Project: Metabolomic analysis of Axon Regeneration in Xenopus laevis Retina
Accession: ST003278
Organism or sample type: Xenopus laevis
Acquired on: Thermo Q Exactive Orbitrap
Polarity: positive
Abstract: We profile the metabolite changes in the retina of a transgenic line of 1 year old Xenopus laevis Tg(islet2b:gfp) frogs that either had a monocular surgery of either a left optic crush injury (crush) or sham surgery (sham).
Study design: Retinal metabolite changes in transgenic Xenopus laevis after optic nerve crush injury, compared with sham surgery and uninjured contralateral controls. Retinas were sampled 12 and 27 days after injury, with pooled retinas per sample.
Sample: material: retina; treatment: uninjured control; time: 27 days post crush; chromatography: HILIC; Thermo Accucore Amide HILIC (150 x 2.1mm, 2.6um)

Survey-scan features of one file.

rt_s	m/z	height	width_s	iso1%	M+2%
825	308.2424	6.3e5	6	16	-
825	277.1136	6.1e5	5	19	-
825	114.1279	5.8e5	5	8	-
825	336.2737	5.6e5	6	17	-
825	116.1072	5.6e5	4	-	-
825	313.1979	5.6e5	5	20	-
825	346.3098	5.5e5	5	22	-
825	118.0864	5.2e5	6	-	-
825	251.1849	5.1e5	4	-	-
825	119.1180	5.0e5	5	-	-
825	312.2891	4.9e5	5	-	-
825	261.1304	4.5e5	5	-	-
825	300.2010	4.5e5	6	13	-
825	337.1457	4.4e5	5	23	-
825	305.1564	4.4e5	5	-	-
825	344.2271	4.4e5	10	14	-
825	388.2531	4.3e5	9	18	-
825	212.1489	4.2e5	5	-	-
825	250.2008	4.2e5	5	-	-
825	270.2787	4.2e5	5	-	-
825	155.1443	4.0e5	4	-	-
825	256.1749	3.8e5	6	10	-
825	268.2113	3.6e5	6	11	-
825	126.1278	3.5e5	4	-	-
825	255.1563	3.5e5	4	-	-
825	314.3047	3.3e5	5	-	-
825	127.1230	3.2e5	5	-	-
825	195.1225	3.2e5	5	-	-
825	158.1538	3.1e5	5	-	-
825	173.0783	3.1e5	6	-	-
825	280.2994	3.1e5	5	-	-
825	318.2786	3.0e5	5	-	-
825	97.0764	3.0e5	5	-	-
825	222.1696	2.8e5	5	-	-
825	226.9511	2.8e5	4	-	-
825	254.2838	2.8e5	4	-	-
825	597.3389	2.7e5	5	29	-
825	278.2321	2.7e5	6	-	-
825	318.2916	2.7e5	5	-	-
825	387.0864	2.5e5	5	23	-
825	144.1382	2.5e5	5	-	-
825	183.1620	2.5e5	5	-	-
825	233.0783	2.5e5	4	-	-
825	330.3149	2.4e5	5	-	-
825	371.0916	2.4e5	6	28	-
825	350.1661	2.4e5	4	35	-
825	172.1694	2.3e5	5	-	-
825	122.0965	2.3e5	4	-	-
825	641.3650	2.3e5	5	38	-
825	553.3127	2.2e5	5	-	-
825	752.5139	2.2e5	14	46	-
825	368.4245	2.2e5	4	26	-
825	444.3309	2.2e5	10	32	-
825	123.0792	2.1e5	6	-	-
825	495.0895	2.1e5	6	31	-
825	302.2837	2.1e5	6	-	-
825	160.1330	2.1e5	5	-	-
825	186.1850	2.1e5	6	-	-
825	326.2529	2.1e5	17	19	-
825	322.1349	2.1e5	4	-	-
825	104.1091	2.1e5	8	-	-
825	665.4649	2.0e5	15	-	-
825	348.3254	2.0e5	5	-	-
825	277.0773	2.0e5	5	-	-
825	202.1799	2.0e5	4	-	-
825	74.0982	2.0e5	4	-	-
825	228.2683	1.9e5	5	-	-
825	200.2007	1.9e5	7	-	-
825	157.1697	1.8e5	6	-	-
825	354.2842	1.8e5	6	17	-
825	155.1541	1.8e5	5	-	-
825	294.2787	1.8e5	7	-	-
825	685.3914	1.8e5	5	29	-
825	272.2943	1.8e5	4	-	-
825	365.1566	1.8e5	5	-	-
825	117.1024	1.8e5	5	-	-
825	428.3363	1.7e5	5	-	-
825	321.1304	1.7e5	4	-	-
825	205.1908	1.6e5	6	-	-
825	108.0810	1.6e5	4	-	-
825	140.0681	1.6e5	5	-	-
825	270.3149	1.6e5	6	-	-
825	509.2868	1.6e5	4	-	-
825	326.3776	1.5e5	4	-	-
825	409.1828	1.5e5	5	-	-
825	516.3885	1.5e5	6	21	-
825	214.2162	1.5e5	9	-	-
825	136.1120	1.5e5	4	-	-
825	116.1435	1.5e5	6	-	-
825	141.1021	1.5e5	5	-	-
825	178.1224	1.4e5	5	-	-
825	150.1276	1.4e5	6	-	-
825	320.2943	1.4e5	4	-	-
825	277.1045	1.4e5	7	-	-
825	156.0419	1.4e5	6	-	-
825	489.3603	1.4e5	15	-	-
825	342.3359	1.4e5	5	-	-
825	405.0525	1.3e5	5	30	39
825	291.2159	1.3e5	6	-	-
825	374.3411	1.3e5	5	-	-
825	511.0845	1.3e5	5	40	-
825	278.0666	1.3e5	5	-	-
825	120.0809	1.3e5	7	-	-
825	183.1490	1.3e5	5	-	-
825	129.1386	1.3e5	4	-	-
825	289.1406	1.2e5	9	-	-
825	520.3316	1.2e5	15	32	-
825	560.4146	1.2e5	6	39	-
825	557.1784	1.2e5	6	47	-
825	242.2838	1.2e5	5	-	-
825	168.1130	1.2e5	4	-	-
825	425.2865	1.2e5	5	-	-
825	169.1333	1.2e5	6	-	-
825	228.2319	1.2e5	8	-	-
825	169.1697	1.1e5	5	-	-
825	133.0760	1.1e5	6	-	-
825	729.4171	1.1e5	5	-	-
825	479.0948	1.1e5	6	-	-
825	128.1434	1.1e5	5	-	-
825	114.0663	1.1e5	5	-	-
825	174.1850	1.1e5	5	-	-
825	449.2864	1.1e5	6	-	-
825	233.1743	1.0e5	5	-	-
825	90.0918	1.0e5	6	-	-
825	299.1826	1.0e5	5	-	-
825	328.3204	1.0e5	9	-	-
825	295.0878	9.9e4	6	-	-
825	388.3930	9.8e4	5	-	-
825	453.2087	9.6e4	5	-	-
825	271.1512	9.6e4	4	-	-
825	181.1696	9.4e4	5	-	-
825	174.1487	9.3e4	6	-	-
827	79.9903	1.1e6	5	-	-
827	532.3831	7.3e5	15	-	-
827	708.4877	3.8e5	15	41	-
827	328.2322	3.1e5	6	17	-
827	87.0921	3.0e5	4	-	-
827	432.2793	2.8e5	15	25	-
827	95.0608	2.2e5	6	-	-
827	115.1231	2.2e5	4	-	-
827	104.1054	2.1e5	4	-	-
827	476.3054	2.0e5	15	-	-
827	472.3624	1.9e5	6	29	-
827	389.1768	1.7e5	6	30	-
827	391.1925	1.6e5	5	26	-
827	448.3623	1.5e5	5	-	-
827	796.5400	1.4e5	10	46	-
827	403.1925	1.3e5	5	29	-
827	372.2584	1.3e5	6	29	-
827	602.2359	1.3e5	5	34	-
827	364.3413	1.3e5	4	-	-
827	121.0163	1.1e5	6	-	-
827	350.3258	1.1e5	4	-	-
827	604.4406	1.0e5	4	-	-
827	94.0655	9.9e4	6	-	-
827	104.1095	9.8e4	12	-	-
827	408.2441	9.7e4	6	-	-
827	101.1077	9.5e4	5	-	-
830	79.9902	3.6e5	3	-	-
831	130.1589	4.6e5	4	-	-
831	196.2055	4.6e5	5	-	-
831	182.1899	3.6e5	5	-	-
839	298.3098	1.0e6	4	20	-
839	146.9801	7.3e5	4	4	-
839	282.3150	7.2e5	4	-	-
839	146.1174	6.6e5	4	7	-
839	304.2992	5.8e5	4	23	-
839	167.1540	5.7e5	4	10	-
839	256.2993	5.6e5	4	18	-
839	132.1018	4.8e5	4	7	-
839	300.3255	4.5e5	4	-	-
839	217.1043	2.7e5	8	-	-
839	333.3337	2.3e5	4	13	-
839	296.2942	2.1e5	4	-	-
839	277.1135	1.9e5	4	-	-
839	116.1071	1.3e5	4	-	-
839	346.3097	1.3e5	4	25	-
839	597.3389	1.2e5	4	28	-
839	119.1180	1.1e5	4	-	-
839	126.1277	1.1e5	4	-	-
839	155.1443	1.0e5	4	-	-
839	641.3650	1.0e5	4	-	-
839	553.3127	9.7e4	4	-	-
839	279.0836	9.5e4	4	-	-
839	118.0863	9.3e4	7	-	-
843	105.0425	1.3e6	4	-	-
843	102.1280	3.0e5	13	-	-
843	215.1250	2.3e5	4	-	-
843	337.1455	1.3e5	4	-	-
843	203.1751	1.3e5	8	-	-
843	312.2889	1.3e5	4	-	-
843	283.3182	1.2e5	4	-	-
843	270.2786	1.0e5	3	-	-
843	301.3287	9.2e4	4	-	-
848	83.0608	1.2e6	4	5	-
848	102.1281	1.0e6	4	6	-
848	79.9902	7.9e5	4	-	-
848	100.1125	4.2e5	3	-	-
848	87.0920	3.6e5	5	-	-
848	95.0608	3.5e5	4	-	-
848	97.0764	2.7e5	5	-	-
848	103.0951	2.6e5	4	-	-
848	123.0792	2.0e5	4	-	-
848	301.0748	1.9e5	3	-	-
848	108.0810	1.9e5	3	-	-
848	81.0453	1.8e5	4	-	-
848	94.0656	1.3e5	4	-	-
848	101.1077	1.2e5	4	-	-
848	90.9771	1.1e5	4	-	-
848	121.0161	1.0e5	6	-	-
848	108.0577	1.0e5	3	-	-
848	115.1230	9.9e4	3	-	-
849	353.1447	1.5e6	4	29	4
849	215.1252	1.2e6	4	11	-
849	139.1229	1.1e6	4	7	-
849	360.3617	1.1e6	4	27	-
849	296.2943	1.1e6	4	17	-
849	130.1590	1.1e6	4	9	-
849	313.1979	1.0e6	4	16	-
849	153.1385	9.8e5	4	9	-
849	118.1228	8.8e5	4	-	-
849	196.2058	8.5e5	4	16	-
849	277.1136	8.0e5	4	23	-
849	240.1802	7.5e5	4	12	-
849	331.2085	7.3e5	4	13	-
849	193.1334	7.2e5	4	11	-
849	261.1305	6.8e5	4	16	-
849	576.4096	6.8e5	4	27	-
849	141.1385	6.6e5	4	7	-
849	346.3098	6.5e5	4	17	-
849	305.1565	6.5e5	4	16	-
849	182.1902	6.2e5	4	10	-
849	337.1458	6.2e5	4	22	-
849	312.2891	5.9e5	4	20	-
849	620.4357	5.8e5	4	34	-
849	203.1752	5.8e5	4	-	-
849	296.2427	5.5e5	4	12	-
849	532.3834	5.5e5	4	36	-
849	116.1072	5.3e5	4	-	-
849	255.1563	5.3e5	4	-	-
849	308.2426	5.2e5	4	15	-
849	118.0864	5.0e5	4	-	-
849	155.1443	4.7e5	4	-	-
849	270.2787	4.6e5	4	-	-
849	597.3389	4.5e5	4	34	-
849	126.1278	4.4e5	4	-	-
849	318.2786	4.4e5	4	25	26
849	300.2012	4.3e5	4	-	-
849	493.3127	4.2e5	4	24	-
849	664.4618	4.2e5	4	37	8
849	119.1180	4.2e5	4	-	-
849	371.0916	4.1e5	4	20	-
849	349.1827	4.1e5	4	18	-
849	127.1230	4.0e5	4	-	-
849	344.2273	3.8e5	4	14	-
849	314.3047	3.8e5	4	20	-
849	336.2738	3.8e5	4	19	-
849	641.3651	3.7e5	4	39	-
849	553.3127	3.6e5	4	30	-
849	488.3572	3.5e5	4	22	-
849	233.0783	3.5e5	4	-	-
849	114.1279	3.4e5	4	-	-
849	173.0783	3.4e5	3	-	-
849	537.3389	3.4e5	4	37	-
849	280.2994	3.4e5	4	23	-
849	158.1538	3.4e5	4	-	-
849	226.9512	3.4e5	4	-	-
849	254.2838	3.4e5	4	-	-
849	318.2916	3.3e5	4	21	51
849	251.1849	3.1e5	3	-	-
849	172.1694	3.1e5	4	-	-
849	144.1382	3.1e5	4	-	-
849	388.2534	3.1e5	4	17	-
849	268.2114	3.0e5	4	-	-
849	348.3254	3.0e5	4	20	18
849	302.2837	2.8e5	4	26	-
849	685.3912	2.8e5	4	39	-
849	708.4877	2.8e5	4	37	-
849	330.3149	2.8e5	4	26	-
849	195.1225	2.8e5	4	-	-
849	250.2009	2.7e5	4	-	-
849	212.1490	2.7e5	4	-	-
849	393.2087	2.7e5	4	16	-
849	432.2796	2.6e5	4	18	-
849	389.1770	2.5e5	4	29	-
849	222.1697	2.5e5	4	-	-
849	365.1566	2.5e5	4	-	-
849	155.1541	2.5e5	4	-	-
849	186.1850	2.4e5	4	-	-
849	277.1045	2.4e5	4	-	-
849	228.2683	2.4e5	4	-	-
849	581.3650	2.4e5	4	35	-
849	387.0864	2.4e5	4	18	-
849	409.1827	2.3e5	4	-	-
849	625.3912	2.3e5	4	37	-
849	321.1305	2.3e5	4	-	-
849	160.1330	2.2e5	4	-	-
849	449.2865	2.2e5	4	30	-
849	117.1024	2.2e5	4	-	-
849	202.1799	2.1e5	4	-	-
849	495.0896	2.1e5	4	33	-
849	214.2162	2.1e5	4	-	-
849	328.2323	2.0e5	4	-	-
849	294.2787	2.0e5	4	-	-
849	350.1662	2.0e5	4	-	-
849	425.2866	2.0e5	4	-	-
849	272.2943	2.0e5	4	-	-
849	122.0965	2.0e5	4	-	-
849	342.3360	2.0e5	4	-	-
849	200.2006	2.0e5	4	-	-
849	368.4244	2.0e5	4	30	-
849	509.2868	1.8e5	4	34	-
849	405.0526	1.8e5	4	-	-
849	391.1926	1.8e5	4	24	-
849	188.1643	1.8e5	4	-	-
849	437.2348	1.8e5	4	-	-
849	729.4174	1.7e5	4	42	-
849	270.3150	1.7e5	4	-	-
849	228.2319	1.7e5	4	-	-
849	129.1386	1.7e5	4	-	-
849	116.1435	1.7e5	4	-	-
849	128.1434	1.7e5	4	-	-
849	326.2530	1.7e5	4	-	-
849	178.1224	1.7e5	4	-	-
849	476.3056	1.7e5	4	21	-
849	271.1512	1.7e5	4	-	-
849	453.2088	1.6e5	4	-	-
849	342.1012	1.6e5	4	-	-
849	277.0773	1.6e5	4	-	-
849	278.2323	1.6e5	4	-	-
849	183.1490	1.6e5	4	-	-
849	472.3626	1.6e5	4	25	-
849	242.2838	1.6e5	4	-	-
849	289.1407	1.5e5	4	-	-
849	136.1120	1.5e5	4	-	-
849	140.0681	1.5e5	5	-	-
849	141.1021	1.5e5	4	-	-
849	310.2734	1.5e5	4	-	-
849	157.1698	1.5e5	4	-	-
849	233.2009	1.5e5	4	-	-
849	169.1333	1.5e5	5	-	-
849	752.5144	1.5e5	4	44	-
849	242.2474	1.5e5	4	-	-
849	374.3411	1.5e5	4	-	-
849	405.2604	1.4e5	4	-	-
849	169.1697	1.4e5	4	-	-
849	150.1276	1.4e5	4	-	-
849	174.1487	1.4e5	4	-	-
849	328.3204	1.4e5	4	-	-
849	444.3310	1.4e5	4	33	-
849	294.9385	1.4e5	4	-	-
849	120.0809	1.4e5	4	-	-
849	497.2349	1.4e5	4	-	-
849	389.2501	1.4e5	4	-	-
849	156.0420	1.4e5	4	-	-
849	669.4173	1.4e5	4	36	-
849	196.1442	1.4e5	4	-	-
849	158.9640	1.2e5	4	-	-
849	516.3886	1.2e5	4	35	-
849	183.1621	1.2e5	4	-	-
849	227.1251	1.2e5	7	-	-
849	322.1347	1.2e5	4	-	-
849	326.3775	1.2e5	4	-	-
849	268.2631	1.2e5	4	-	-
849	380.2130	1.1e5	4	-	-
849	479.0949	1.1e5	4	-	-
849	242.9251	1.1e5	5	-	-
849	228.1955	1.1e5	4	-	-
849	329.1929	1.1e5	4	-	-
849	354.2842	1.1e5	4	-	-
849	773.4436	1.1e5	4	47	-
849	168.1130	1.1e5	4	-	-
849	511.0848	1.1e5	4	-	-
849	239.1485	1.1e5	5	-	-
849	347.1824	1.1e5	4	-	-
849	341.2657	1.1e5	4	-	-
849	315.1773	1.1e5	4	-	-
849	174.1850	1.1e5	3	-	-
849	312.3619	1.0e5	4	-	-
849	560.4147	1.0e5	4	-	-
849	165.1385	1.0e5	4	-	-
849	362.9255	1.0e5	7	-	-
849	193.1811	1.0e5	4	-	-
849	372.2585	1.0e5	4	-	-
849	124.0758	1.0e5	4	-	-
849	205.1908	1.0e5	4	-	-
849	155.1177	1.0e5	4	-	-
849	327.2500	9.8e4	5	-	-
849	117.1039	9.8e4	4	-	-
849	403.1927	9.7e4	4	-	-
849	171.1490	9.5e4	7	-	-
849	133.0760	9.4e4	4	-	-
849	231.1200	9.4e4	4	-	-
849	114.0664	9.3e4	4	-	-
849	465.2604	9.3e4	4	-	-
849	233.1744	9.3e4	5	-	-
849	278.0667	9.2e4	4	-	-
856	75.1004	1.3e6	4	-	-
856	102.1281	1.3e6	4	7	9
856	87.1003	8.5e5	4	-	-
